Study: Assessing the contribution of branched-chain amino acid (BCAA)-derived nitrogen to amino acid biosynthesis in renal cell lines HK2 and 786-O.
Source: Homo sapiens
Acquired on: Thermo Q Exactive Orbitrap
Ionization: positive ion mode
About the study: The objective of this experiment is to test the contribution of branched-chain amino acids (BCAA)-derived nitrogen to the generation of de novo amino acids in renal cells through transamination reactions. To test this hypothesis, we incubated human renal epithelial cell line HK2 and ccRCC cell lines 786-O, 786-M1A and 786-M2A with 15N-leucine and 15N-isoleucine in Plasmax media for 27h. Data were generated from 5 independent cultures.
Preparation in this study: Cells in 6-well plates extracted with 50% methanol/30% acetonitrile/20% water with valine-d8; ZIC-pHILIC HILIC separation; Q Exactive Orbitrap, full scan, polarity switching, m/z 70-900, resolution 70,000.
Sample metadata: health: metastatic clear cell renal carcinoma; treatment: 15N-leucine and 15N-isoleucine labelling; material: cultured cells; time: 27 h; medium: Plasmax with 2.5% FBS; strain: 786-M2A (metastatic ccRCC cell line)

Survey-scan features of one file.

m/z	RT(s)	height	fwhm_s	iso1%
83.060	20	1.8e6	9	-
101.071	27	1.4e6	13	-
83.060	40	2.0e6	39	-
144.982	60	1.1e7	84	5
233.914	60	1.3e6	79	-
101.071	68	1.4e6	35	-
234.076	79	4.1e6	6	8
492.322	82	1.3e6	6	28
748.523	84	1.6e6	9	47
680.478	84	1.2e6	8	43
674.461	86	4.2e6	8	40
554.174	86	2.2e6	8	44
724.524	86	1.8e6	8	45
480.156	86	1.5e6	8	39
628.193	86	1.5e6	8	62
536.164	86	1.4e6	9	53
690.456	86	1.4e6	9	33
391.283	87	1.4e8	10	27
149.023	87	1.6e7	12	8
744.551	87	7.3e6	12	52
413.265	87	3.7e6	9	26
190.049	87	3.4e6	10	11
494.346	87	1.9e6	10	35
81.393	87	1.7e6	5	-
463.129	87	1.6e6	8	28
81.393	87	1.4e6	5	-
371.100	87	1.3e6	8	28
732.551	88	7.0e7	10	42
730.536	88	2.2e7	10	42
746.566	88	1.1e7	12	47
704.520	88	8.0e6	10	41
706.536	88	4.9e6	10	40
279.158	88	4.8e6	13	17
744.587	88	3.3e6	12	48
718.535	88	3.3e6	12	42
746.602	88	3.1e6	12	49
83.060	88	2.0e6	88	-
716.556	88	2.0e6	10	41
389.111	88	1.8e6	9	33
720.549	88	1.4e6	10	34
697.451	88	1.3e6	8	73
675.438	88	1.3e6	8	74
719.465	88	1.3e6	8	66
718.572	89	3.2e6	9	50
728.520	89	2.5e6	10	49
394.315	89	1.5e6	10	21
359.163	89	1.5e6	10	26
438.341	89	1.3e6	9	20
703.572	91	1.0e7	10	42
350.289	91	1.9e6	10	15
701.557	91	1.8e6	12	37
329.152	91	1.3e6	17	-
650.437	91	1.3e6	10	40
414.284	92	4.4e7	10	22
397.257	92	1.2e7	10	21
267.122	92	4.4e6	12	13
675.541	92	1.6e6	10	40
323.184	92	1.5e6	10	21
413.252	92	1.3e6	9	41
341.195	93	1.4e7	12	20
419.239	93	6.7e6	21	25
285.132	93	5.5e6	12	15
429.248	93	2.6e6	10	25
345.184	93	2.0e6	22	25
430.279	93	1.9e6	10	24
446.274	93	1.6e6	10	24
395.242	93	1.6e6	10	25
628.381	93	1.6e6	12	58
650.394	93	1.5e6	9	70
259.168	93	1.4e6	12	-
183.078	95	2.8e6	10	-
606.368	95	1.8e6	10	66
562.342	95	1.7e6	10	54
584.355	95	1.7e6	12	67
518.317	95	1.4e6	12	42
540.329	95	1.3e6	12	54
608.384	96	2.5e6	9	27
648.378	96	2.3e6	9	32
524.370	96	2.1e6	10	31
358.221	96	2.0e6	14	21
652.409	96	1.7e6	10	29
692.404	96	1.6e6	9	43
163.075	96	1.2e6	9	-
496.303	96	1.2e6	9	42
522.354	97	3.4e6	9	29
434.338	97	3.2e6	9	23
520.331	97	3.0e6	9	25
564.357	97	2.9e6	8	27
604.352	97	2.9e6	9	32
294.154	97	1.9e6	8	-
466.328	97	1.8e6	10	28
480.343	97	1.7e6	9	28
277.127	97	1.4e6	8	-
328.196	97	1.2e6	8	-
496.338	99	4.4e6	9	23
476.305	99	3.4e6	8	24
516.300	99	3.2e6	9	27
560.326	99	3.1e6	9	27
284.170	99	1.2e6	8	-
388.253	100	4.4e6	6	19
432.279	100	4.0e6	8	19
315.173	100	3.4e6	30	26
472.274	100	2.9e6	8	25
311.178	100	1.4e6	33	27
190.089	101	6.0e6	6	-
428.248	101	2.7e6	6	-
193.143	101	1.6e6	8	-
344.227	103	5.8e6	6	14
343.295	103	3.8e6	6	20
384.222	103	2.0e6	6	-
176.074	104	2.8e7	5	8
300.201	104	7.3e6	5	15
233.095	104	5.1e6	5	-
314.180	104	3.4e6	8	13
283.174	104	2.7e6	6	14
358.206	104	2.4e6	9	14
402.232	104	1.7e6	9	15
162.058	105	2.3e7	6	6
239.148	105	7.1e6	6	11
219.079	105	6.4e6	5	9
195.122	105	4.6e6	6	8
256.175	105	3.3e6	5	-
270.154	105	2.7e6	6	11
213.073	105	2.2e6	5	-
253.127	105	2.0e6	5	-
209.101	105	1.6e6	6	-
191.091	105	1.4e6	6	-
185.096	106	3.6e7	8	10
110.065	106	2.3e7	8	7
123.096	106	6.0e6	8	9
205.064	106	1.7e6	6	-
184.090	106	1.5e6	6	-
207.078	106	1.3e6	6	-
148.042	108	3.1e6	6	9
190.107	109	8.2e6	18	9
246.169	110	1.0e7	9	13
369.351	110	5.1e6	18	33
220.117	111	7.0e7	9	9
242.099	111	1.5e7	9	9
171.112	111	1.3e7	23	9
104.070	111	1.0e7	22	5
194.084	111	7.7e6	23	-
101.071	111	2.4e6	24	5
141.113	111	2.1e6	10	-
216.066	111	1.7e6	20	9
202.107	111	1.4e6	9	9
196.063	111	1.3e6	9	-
212.095	113	4.2e7	23	7
234.076	113	9.7e6	22	7
232.154	115	1.9e7	8	12
141.113	115	2.1e6	18	8
250.050	115	1.2e6	20	8
146.165	116	2.6e6	19	-
111.066	116	1.7e6	42	-
300.289	120	1.3e6	30	22
114.091	124	6.8e6	35	7
128.953	138	1.5e6	48	-
233.914	152	1.8e6	18	-
235.912	152	1.5e6	18	6
84.044	154	1.3e6	138	5
233.095	155	1.8e6	8	9
162.058	157	2.5e7	6	6
239.138	157	1.3e7	6	13
219.079	157	8.5e6	6	9
261.120	157	6.8e6	6	12
124.087	157	5.3e6	9	6
314.180	157	1.7e6	6	-
185.096	158	6.5e7	6	10
110.065	158	4.0e7	6	7
326.377	158	1.8e7	6	24
123.096	158	1.1e7	6	9
148.042	158	9.6e6	5	6
123.055	158	8.1e6	6	7
196.063	158	6.0e6	6	7
298.096	158	5.9e6	5	7
205.064	158	5.8e6	5	7
101.071	158	3.2e6	4	5
355.062	158	3.2e6	5	19
184.090	158	2.5e6	6	-
413.149	158	2.5e6	5	16
229.060	158	2.3e6	6	10
210.079	158	2.2e6	5	-
207.078	158	2.1e6	5	-
270.154	158	1.8e6	5	-
158.153	158	1.7e6	6	-
230.151	158	1.7e6	5	-
229.154	158	1.7e6	5	-
253.127	158	1.6e6	5	-
218.045	158	1.5e6	5	-
109.058	158	1.5e6	6	-
176.037	158	1.4e6	5	-
299.093	158	1.3e6	5	-
167.092	158	1.2e6	6	-
118.086	159	7.5e6	9	6
332.330	159	5.1e6	14	26
146.027	159	4.1e6	6	5
209.101	159	2.2e6	6	9
342.372	159	1.8e6	13	26
271.074	159	1.7e6	7	-
284.294	159	1.6e6	11	22
246.169	160	3.7e7	8	12
83.060	160	2.3e6	14	-
234.076	162	2.7e6	40	7
244.153	165	1.2e6	10	13
83.060	167	2.0e6	5	-
304.299	169	1.4e7	22	23
101.071	172	1.3e6	5	-
191.048	172	1.2e6	16	9
220.117	173	1.3e8	16	10
242.099	173	2.7e7	16	10
111.066	173	1.5e6	21	-
232.154	175	7.6e7	12	13
146.980	175	3.8e6	88	-
202.107	175	2.4e6	16	10
83.060	175	2.1e6	10	-
100.112	179	1.3e6	36	-
83.060	180	2.2e6	27	-
268.103	188	1.8e6	13	9
104.070	197	4.6e6	49	-
136.061	198	1.7e6	11	-
128.953	199	1.4e6	58	-
83.060	200	2.2e6	4	-
218.138	204	5.3e7	14	11
101.071	204	1.7e6	6	-
249.106	205	1.5e6	11	10
114.066	207	1.9e8	14	0
227.124	207	1.4e7	10	9
115.069	207	8.2e6	14	1
136.048	207	7.2e6	17	5
115.063	207	2.0e6	11	-
83.060	208	2.3e6	9	-
241.154	208	1.8e6	179	13
210.133	212	7.5e7	15	9
101.071	212	1.4e6	6	-
146.980	213	3.8e6	55	-
114.091	213	2.8e6	45	-
189.073	214	3.6e6	12	6
83.060	214	2.1e6	9	-
141.113	214	1.4e6	24	-
103.054	218	1.7e6	12	10
84.044	218	1.3e6	59	-
166.086	220	6.3e7	13	9
120.080	220	2.4e7	13	9
194.084	220	3.9e6	25	7
213.098	222	1.5e6	76	10
101.071	225	1.7e6	22	-
111.066	227	1.6e6	12	-
130.050	229	1.7e6	18	6
83.060	238	1.9e6	14	-
86.096	244	1.3e6	6	-
101.071	245	1.7e6	14	-
87.093	248	3.9e6	6	-
114.066	250	2.4e6	13	-
83.060	250	2.1e6	8	-
133.099	252	4.8e7	17	0
132.102	252	2.6e7	19	-
86.096	252	2.7e6	9	6
87.093	253	4.5e6	5	-
134.102	253	3.1e6	18	3
84.044	254	1.2e6	15	-
204.122	255	2.1e8	18	10
119.089	255	4.1e6	6	-
114.091	255	2.6e6	22	-
163.073	255	2.3e6	9	8
111.066	255	1.7e6	31	-
101.071	255	1.6e6	9	-
162.076	257	9.6e6	17	7
204.112	258	1.4e6	18	-
83.060	262	2.2e6	5	-
101.071	262	1.9e6	10	-
118.081	264	1.6e6	10	-
127.072	266	6.2e6	15	4
118.086	270	2.9e8	18	0
119.089	270	1.7e7	18	2
86.096	271	3.5e6	9	7
83.060	271	2.5e6	23	-
101.071	271	1.7e6	6	-
84.044	271	1.6e6	96	-
132.102	272	3.0e7	18	0
87.093	272	4.5e6	28	6
118.089	272	2.0e6	17	12
133.105	273	2.0e6	18	-
118.082	273	1.9e6	9	-
86.096	275	3.6e6	10	6
248.148	281	5.4e6	21	11
139.050	281	1.3e6	9	-
101.071	284	1.5e6	15	-
141.113	284	1.3e6	48	-
150.058	285	1.4e7	19	5
133.031	285	3.8e6	18	6
114.091	285	2.8e6	82	-
83.060	290	2.2e6	12	-
111.066	290	1.6e6	17	-
139.050	290	1.4e6	14	-
83.060	302	2.2e6	9	-
205.097	305	5.1e7	20	12
188.070	305	3.3e7	20	12
104.070	305	6.4e6	115	5
234.076	305	5.0e6	79	-
83.060	305	2.4e6	10	-
101.071	305	1.8e6	11	-
227.078	305	1.2e6	20	12
159.091	307	2.1e6	23	9
141.113	315	1.2e6	8	-
83.060	321	2.0e6	9	-
111.066	321	1.5e6	31	-
142.159	322	1.5e7	21	10
101.071	322	1.5e6	8	-
146.980	328	3.8e6	93	-
101.071	332	1.5e6	9	-
83.060	339	2.1e6	18	-
128.143	339	1.5e6	18	12
166.107	342	1.1e7	19	6
125.130	344	1.4e6	8	-
119.083	346	2.7e6	24	5
119.089	348	2.2e6	14	9
126.136	351	8.5e7	19	6
118.086	351	4.4e7	22	5
80.131	351	1.0e7	19	5
213.098	351	2.9e6	101	-
125.130	351	2.4e6	14	-
194.084	353	7.8e6	72	-
167.163	353	1.5e6	19	9
111.066	353	1.5e6	25	-
364.267	354	1.4e6	17	19
212.094	355	3.8e7	101	-
214.090	356	1.9e6	99	8
124.087	358	2.5e6	171	-
130.159	358	2.2e6	21	9
142.159	358	1.3e6	9	-
170.092	359	6.7e6	21	9
101.071	363	1.7e6	6	-
116.070	364	3.6e8	6	-
101.071	365	1.7e6	41	-
117.073	370	3.0e7	5	-
116.063	370	1.2e6	16	-
116.082	372	3.2e6	7	-
116.064	373	1.9e6	20	-
116.080	373	1.4e6	7	-
116.062	373	1.2e6	6	-
83.060	375	2.7e6	28	-
116.036	377	2.1e6	21	-
116.075	378	5.3e6	26	7
116.066	378	4.4e6	16	-
116.105	378	2.1e6	16	-
354.201	379	1.4e6	30	-
116.070	380	7.8e8	16	0
117.067	380	7.4e7	29	6
327.157	380	6.2e6	24	13
231.133	380	1.9e6	20	12
138.052	380	1.8e6	24	-
194.047	380	1.6e6	23	-
117.073	382	4.4e7	14	2
160.034	382	1.3e6	24	-
157.097	383	4.1e6	31	11
116.074	383	3.9e6	21	-
116.077	384	1.4e6	24	-
116.084	385	3.8e6	6	-
116.058	385	3.6e6	25	-
116.079	385	1.5e6	10	-
117.073	389	3.4e7	10	-
116.085	390	1.7e6	5	-
116.059	393	1.7e6	5	-
124.087	394	2.2e6	25	7
113.107	394	1.2e6	18	-
104.070	395	2.3e6	20	5
338.049	417	3.1e6	34	-
336.052	417	1.6e6	31	-
721.053	417	1.4e6	26	8
448.050	418	2.1e6	28	-
709.071	419	7.9e6	30	9
499.056	419	3.2e6	30	-
446.053	419	3.0e6	33	-
497.059	419	2.5e6	30	-
136.075	419	1.9e6	15	-
391.052	419	1.2e6	29	-
162.112	420	5.3e8	9	-
713.065	420	1.9e7	31	10
711.068	420	1.6e7	31	10
717.059	420	8.7e6	33	8
340.046	420	2.8e6	33	-
707.074	420	2.2e6	30	-
393.049	420	1.2e6	30	-
444.056	422	3.0e6	29	-
501.053	422	2.7e6	31	-
182.081	428	3.6e7	13	9
136.075	428	7.2e6	13	8
165.054	428	6.4e6	11	10
239.138	428	4.7e6	135	-
162.101	428	2.8e6	24	-
117.067	428	2.7e6	6	-
123.044	428	2.0e6	11	6
162.106	429	1.1e7	22	-
122.081	429	9.7e6	10	4
162.129	429	3.3e6	10	-
170.092	429	2.4e6	13	-
162.166	429	2.0e6	6	-
100.112	429	1.4e6	51	-
116.070	430	3.0e7	20	-
162.112	432	1.3e9	14	8
